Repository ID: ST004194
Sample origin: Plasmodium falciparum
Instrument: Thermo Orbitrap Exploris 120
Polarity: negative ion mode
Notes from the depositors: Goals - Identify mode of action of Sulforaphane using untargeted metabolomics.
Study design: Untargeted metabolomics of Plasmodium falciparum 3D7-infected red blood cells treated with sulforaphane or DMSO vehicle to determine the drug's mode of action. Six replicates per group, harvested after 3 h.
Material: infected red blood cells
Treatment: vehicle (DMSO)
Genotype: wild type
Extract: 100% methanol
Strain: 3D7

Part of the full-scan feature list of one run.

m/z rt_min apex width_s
719.429 12.94 1.4e5 26
769.771 12.94 1.4e5 23
655.289 12.94 1.4e5 38
928.059 12.94 1.4e5 23
1004.670 12.94 1.3e5 23
1020.161 12.94 1.3e5 24
727.779 12.94 1.2e5 6
115.002 12.94 1.0e5 46
856.226 12.94 8.9e4 7
389.877 12.94 8.8e4 8
164.978 12.94 8.6e4 39
822.054 12.94 7.9e4 8
936.701 12.94 7.8e4 16
244.963 12.94 7.8e4 15
909.210 12.94 7.2e4 20
789.404 12.96 6.2e5 57
145.983 12.96 4.9e5 41
767.750 12.96 2.0e5 9
683.774 12.96 1.9e5 31
972.681 12.96 1.9e5 54
739.428 12.96 1.6e5 9
957.180 12.96 1.4e5 20
190.944 12.96 1.3e5 30
181.009 12.96 1.2e5 33
698.273 12.96 9.8e4 24
879.367 12.96 8.9e4 45
76.198 12.96 6.9e4 59
376.906 12.97 4.2e5 36
590.815 12.97 2.5e5 29
855.726 12.97 2.3e5 41
378.886 12.97 1.6e5 28
175.036 12.97 1.3e5 10
888.040 12.97 1.3e5 60
838.725 12.97 1.3e5 41
101.989 12.97 1.2e5 49
674.797 12.97 1.1e5 36
186.972 12.97 1.0e5 47
907.723 12.97 7.9e4 7
440.886 12.97 7.3e4 34
180.926 12.97 7.0e4 8
71.013 12.97 6.7e4 8
129.092 12.97 6.6e4 6
813.734 12.99 3.0e5 58
147.963 12.99 2.1e5 39
190.955 12.99 1.9e5 34
845.724 12.99 1.8e5 18
334.883 12.99 1.3e5 22
335.398 12.99 1.2e5 9
468.855 12.99 1.2e5 25
858.731 12.99 1.2e5 18
716.788 12.99 9.1e4 10
914.198 12.99 8.4e4 20
950.041 12.99 7.2e4 9
983.672 13.00 6.8e5 58
860.047 13.00 6.0e5 54
873.378 13.00 5.7e5 55
944.020 13.00 4.3e5 44
792.241 13.00 2.7e5 46
633.795 13.00 1.8e5 23
768.082 13.00 1.4e5 36
760.095 13.00 1.4e5 8
1015.332 13.00 1.1e5 23
928.718 13.00 1.1e5 47
808.756 13.00 1.1e5 7
84.991 13.00 8.0e4 35
654.788 13.02 6.1e5 52
124.002 13.02 1.8e5 39
993.922 13.02 1.6e5 6
697.105 13.02 1.5e5 21
1014.998 13.02 1.5e5 11
951.356 13.02 8.9e4 16
71.012 13.02 7.3e4 27
957.369 13.02 7.1e4 14
667.283 13.02 7.0e4 9
926.683 13.02 6.5e4 6
878.209 13.03 2.4e5 44
845.392 13.03 2.0e5 9
886.726 13.03 1.9e5 33
961.689 13.03 1.4e5 33
314.918 13.03 1.4e5 34
879.397 13.03 1.1e5 6
208.954 13.03 9.2e4 37
527.330 13.03 9.1e4 21
167.961 13.03 7.0e4 18
188.945 13.03 6.6e4 8
187.955 13.05 7.0e5 32
277.925 13.05 7.0e5 35
253.927 13.05 6.6e5 31
343.896 13.05 3.7e5 29
465.856 13.05 3.0e5 31
237.932 13.05 2.9e5 30
754.417 13.05 2.5e5 32
189.943 13.05 2.4e5 38
980.011 13.05 1.7e5 18
211.953 13.05 1.6e5 28
505.848 13.05 1.5e5 27
514.334 13.05 1.4e5 51
918.709 13.05 1.4e5 10
966.678 13.05 1.3e5 37
901.380 13.05 1.1e5 19
645.290 13.05 1.0e5 15
957.431 13.05 9.9e4 5
673.795 13.05 9.8e4 14
994.172 13.05 9.1e4 21
706.780 13.05 8.4e4 31
205.160 13.05 7.7e4 63
81.991 13.05 7.2e4 8
125.900 13.05 7.2e4 11
966.011 13.06 4.7e5 43
970.681 13.06 2.9e5 52
825.060 13.06 2.6e5 39
739.760 13.06 2.2e5 6
904.198 13.06 1.5e5 33
684.107 13.06 1.5e5 10
951.687 13.06 1.5e5 26
489.853 13.06 1.1e5 25
1036.989 13.06 1.0e5 30
983.923 13.06 9.9e4 16
923.221 13.06 9.3e4 8
178.051 13.06 8.7e4 16
96.988 13.08 6.6e5 43
746.755 13.08 1.8e5 29
825.394 13.08 1.6e5 37
992.690 13.08 1.2e5 26
866.059 13.08 8.4e4 14
758.778 13.08 7.2e4 26
442.865 13.09 2.5e5 34
105.936 13.09 2.2e5 90
228.925 13.09 2.0e5 26
919.698 13.09 2.0e5 47
704.106 13.09 2.0e5 14
803.403 13.09 1.6e5 15
790.072 13.09 1.3e5 54
998.662 13.09 9.0e4 31
751.412 13.09 8.4e4 15
294.893 13.09 6.7e4 8
116.928 13.11 3.6e5 4
696.774 13.11 2.9e5 36
1037.155 13.11 1.9e5 7
851.405 13.11 1.2e5 4
928.058 13.11 9.5e4 14
967.180 13.12 2.0e5 20
916.035 13.12 8.5e4 6
967.431 13.12 8.3e4 16
689.452 13.12 7.9e4 9
950.685 13.14 5.1e5 59
979.342 13.14 3.8e5 37
898.205 13.14 1.8e5 45
1001.667 13.14 1.6e5 28
661.449 13.14 1.5e5 13
810.071 13.14 1.5e5 39
830.738 13.14 1.5e5 37
940.941 13.14 7.6e4 17
718.268 13.14 7.6e4 13
845.222 13.15 2.1e5 39
241.012 13.15 8.7e4 9
918.711 13.15 7.7e4 12
907.393 13.15 7.1e4 16
816.082 13.17 1.5e5 17
942.714 13.17 1.0e5 31
185.118 13.17 7.4e4 6
836.749 13.17 7.0e4 7
814.235 13.17 6.4e4 31
732.091 13.18 5.5e5 56
838.391 13.18 2.0e5 57
898.706 13.18 1.4e5 57
732.759 13.18 1.0e5 19
926.683 13.18 8.2e4 8
473.311 13.18 7.2e4 35
116.929 13.20 5.1e5 4
194.906 13.20 4.1e5 4
696.778 13.20 1.7e5 7
122.970 13.20 9.1e4 13
247.057 13.20 8.0e4 10
950.041 13.20 7.0e4 16
928.019 13.22 8.5e4 36
957.431 13.22 7.6e4 11
93.020 13.22 6.7e4 24
979.676 13.23 1.6e5 27
922.048 13.23 7.5e4 16
931.191 13.25 1.9e5 61
966.345 13.25 1.7e5 17
879.397 13.25 7.1e4 25
91.030 13.25 6.4e4 6
867.218 13.26 8.4e4 28
914.719 13.26 8.4e4 25
795.416 13.26 8.3e4 29
935.387 13.26 6.4e4 20
1002.001 13.28 9.8e4 57
929.375 13.28 8.6e4 29
949.713 13.28 6.7e4 8
944.689 13.29 1.4e5 47
711.433 13.29 1.3e5 17
811.762 13.29 7.7e4 8
939.709 13.31 7.6e4 16
812.745 13.31 6.7e4 4
894.053 13.32 9.5e4 19
1015.331 13.32 7.2e4 7
957.368 13.34 6.3e4 8
844.045 13.35 1.3e5 19
858.732 13.35 9.9e4 4
950.009 13.37 1.0e5 19
123.902 13.38 3.3e5 38
702.759 13.40 1.2e5 18
125.900 13.40 1.0e5 33
985.331 13.40 9.7e4 16
698.273 13.40 8.6e4 17
857.376 13.41 9.2e4 24
747.089 13.43 7.1e4 10
93.020 13.44 7.6e4 14
914.689 13.46 8.5e4 23
667.437 13.46 8.0e4 23
817.732 13.46 6.5e4 6
822.054 13.47 1.3e5 13
773.402 13.47 1.3e5 15
125.899 13.47 6.7e4 47
751.411 13.50 1.1e5 18
892.697 13.50 9.0e4 30
853.704 13.52 1.2e5 20
873.703 13.52 8.9e4 12
928.686 13.52 6.3e4 25
680.768 13.53 1.2e5 21
959.668 13.53 8.7e4 32
947.682 13.53 7.2e4 10
714.754 13.55 1.5e5 22
738.081 13.55 9.8e4 36
716.090 13.55 8.8e4 15
555.808 13.56 2.0e5 20
588.793 13.56 1.8e5 26
608.790 13.56 1.4e5 16
786.733 13.56 1.1e5 38
906.687 13.56 9.9e4 34
568.813 13.56 7.4e4 20
396.861 13.58 2.6e5 18
641.776 13.58 2.3e5 26
926.682 13.58 9.8e4 21
767.735 13.60 1.3e5 10
842.710 13.60 7.4e4 16
462.849 13.60 7.0e4 23
661.772 13.61 1.9e5 23
564.791 13.61 1.6e5 19
515.831 13.61 9.3e4 20
290.967 13.61 6.7e4 8
482.829 13.63 1.5e5 19
988.648 13.63 1.3e5 21
429.847 13.63 1.1e5 21
230.530 13.64 9.7e4 12
650.776 13.64 8.6e4 14
860.698 13.64 8.4e4 17
373.885 13.64 7.9e4 17
376.865 13.66 2.6e5 17
384.876 13.66 9.0e4 16
548.817 13.66 8.9e4 14
621.796 13.66 6.9e4 16
476.837 13.66 6.8e4 40
408.855 13.66 6.4e4 23
449.843 13.67 2.1e5 19
630.783 13.67 1.7e5 20
577.798 13.67 1.6e5 10
336.889 13.67 9.2e4 14
356.885 13.67 9.0e4 17
736.747 13.67 8.9e4 28
756.740 13.67 7.5e4 11
495.835 13.67 7.5e4 18
91.030 13.67 6.4e4 32
544.812 13.69 1.2e5 11
703.758 13.69 8.3e4 14
524.815 13.69 8.3e4 11
409.867 13.69 8.2e4 26
471.833 13.72 1.5e5 12
604.070 13.72 1.1e5 11
597.794 13.72 1.0e5 12
421.428 13.72 6.6e4 7
659.761 13.72 6.3e4 13
354.061 13.73 5.6e5 11
385.865 13.73 2.2e5 12
332.883 13.73 1.2e5 11
438.847 13.73 1.1e5 12
195.906 13.75 4.6e5 4
272.883 13.75 2.1e5 5
117.929 13.75 1.7e5 5
192.911 13.75 1.5e5 6
376.043 13.75 1.2e5 11
458.826 13.75 8.9e4 18
420.007 13.75 7.9e4 11
463.420 13.75 6.6e4 8
93.020 13.75 6.4e4 6
418.851 13.76 1.9e5 11
542.798 13.76 1.4e5 13
476.827 13.76 1.1e5 16
648.763 13.76 9.2e4 11
292.203 13.76 6.6e4 53
582.792 13.76 6.4e4 13
365.869 13.78 1.3e5 13
398.025 13.78 7.5e4 11
330.880 13.78 7.2e4 27
394.849 13.78 6.7e4 15
341.866 13.79 8.5e4 12
278.188 13.79 7.8e4 55
436.835 13.81 2.6e5 13
370.863 13.81 2.0e5 16
312.887 13.81 9.8e4 14
303.903 13.81 6.7e4 17
172.958 13.83 3.7e5 40
291.200 13.83 3.6e5 61
330.871 13.83 2.2e5 16
472.812 13.83 7.3e4 13
416.842 13.83 7.0e4 23
456.833 13.84 6.8e4 15
422.088 13.84 6.5e4 10
173.009 13.86 3.0e5 13
129.019 13.86 1.6e5 14
88.988 13.87 2.0e5 17
406.840 13.87 6.6e4 11
264.899 13.89 3.0e5 16
531.255 13.90 9.0e4 29
300.875 13.90 7.0e4 12
224.906 13.92 3.2e5 16
158.934 13.92 1.8e5 15
300.866 13.92 1.0e5 9
366.837 13.92 6.3e4 11
195.906 13.93 6.3e5 4
118.942 13.93 2.8e5 12
272.883 13.93 2.7e5 5
192.911 13.93 2.1e5 5
260.873 13.93 1.8e5 9
117.929 13.93 1.7e5 6
143.915 13.93 1.1e5 10
647.242 13.93 1.1e5 3
795.434 13.93 9.8e4 3
260.883 13.93 9.3e4 10
406.830 13.93 8.1e4 9
238.891 13.95 1.6e5 8
131.035 13.95 6.6e4 264
165.019 13.96 4.5e5 26
238.901 13.96 9.8e4 11
533.253 13.96 7.0e4 27
549.296 13.96 6.9e4 7
98.956 13.96 6.9e4 10
115.004 13.98 2.1e5 23
175.025 13.98 1.2e5 13
216.919 13.98 7.1e4 10
149.009 13.98 6.8e4 18
729.521 13.99 3.8e5 14
743.537 13.99 2.1e5 17
216.909 13.99 1.8e5 8
71.014 13.99 8.9e4 299
547.317 13.99 7.0e4 15
280.873 14.01 9.9e4 10
757.552 14.01 8.9e4 13
346.845 14.01 7.3e4 12
240.880 14.02 1.4e5 9
350.870 14.02 7.2e4 19
96.970 14.04 4.8e5 12
310.878 14.04 1.1e5 18
174.908 14.04 8.1e4 11
134.916 14.04 6.3e4 11
166.054 14.06 3.7e5 18
134.017 14.06 1.1e5 21
164.035 14.06 7.2e4 41
740.499 14.07 3.5e5 90
244.906 14.07 2.3e5 11
166.984 14.07 1.5e5 44
178.934 14.07 1.1e5 10
117.929 14.07 1.0e5 5
240.890 14.07 9.8e4 8
204.913 14.09 2.7e5 9
326.851 14.09 1.5e5 8
713.474 14.09 1.5e5 50
366.844 14.09 9.3e4 6
138.941 14.10 1.5e5 14
260.880 14.12 2.8e5 9
741.499 14.12 1.2e5 91
382.818 14.12 9.9e4 8
220.887 14.13 6.0e5 12
464.764 14.13 9.3e4 6
256.864 14.13 8.9e4 9
182.931 14.13 7.4e4 15
256.854 14.13 6.6e4 10
342.825 14.15 2.5e5 9
398.792 14.16 1.3e5 9
480.737 14.18 1.4e5 7
278.852 14.18 9.9e4 11
276.854 14.19 4.7e5 12
414.766 14.19 2.1e5 13
222.885 14.19 7.8e4 10
320.843 14.19 7.5e4 10
420.800 14.19 6.3e4 9
358.799 14.21 3.8e5 12
596.669 14.21 1.2e5 15
399.250 14.21 9.9e4 77
416.764 14.21 7.9e4 13
496.712 14.22 2.5e5 10
360.797 14.22 1.3e5 11
154.062 14.22 1.1e5 29
498.710 14.22 9.7e4 12
272.838 14.22 9.1e4 13
458.756 14.22 8.6e4 12
451.312 14.24 6.7e4 21
634.624 14.29 8.9e4 15
